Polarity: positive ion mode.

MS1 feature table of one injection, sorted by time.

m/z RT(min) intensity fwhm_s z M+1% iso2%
112.962 9.61 1.2e1 3 - - -
169.984 9.62 1.1e1 6 - - -
293.221 9.62 5.2e0 4 - - -
163.991 9.63 4.1e0 4 - - -
236.169 9.63 2.0e0 2 - - -
140.962 9.64 5.1e0 5 - - -
100.958 9.65 4.1e0 5 - - -
201.008 9.66 1.1e1 5 - - -
171.164 9.67 4.1e0 3 - - -
143.039 9.67 3.0e0 4 - - -
111.986 9.67 2.2e1 10 - - -
169.980 9.67 1.4e1 6 - - -
101.013 9.69 5.1e0 3 - - -
140.997 9.70 1.1e1 4 - - -
159.966 9.72 1.7e1 4 - - -
184.994 9.72 1.6e1 5 - - -
102.128 9.72 6.1e0 3 - - -
111.523 9.73 1.3e1 2 - - -
350.247 9.73 3.0e0 3 - - -
163.991 9.74 6.1e0 3 - - -
182.196 9.74 4.1e0 4 - - -
113.018 9.75 1.1e1 5 - - -
100.965 9.75 6.1e0 4 - - -
188.981 9.75 3.0e0 6 - - -
139.994 9.77 2.3e1 7 - - -
114.968 9.77 1.1e1 4 - - -
124.959 9.77 5.1e0 8 - - -
112.958 9.78 1.1e1 8 - - -
155.987 9.78 4.1e0 4 - - -
143.061 9.78 3.0e0 5 - - -
111.983 9.78 1.7e1 8 - - -
101.016 9.78 3.0e0 4 - - -
102.127 9.79 8.1e0 7 - - -
145.931 9.81 1.4e1 10 - - -
245.897 9.81 4.1e0 5 - - -
109.990 9.81 2.0e0 5 - - -
182.983 9.82 2.1e1 8 - - -
184.085 9.82 5.3e0 7 - - -
183.083 9.83 2.1e1 9 - - -
171.995 9.83 1.3e1 3 - - -
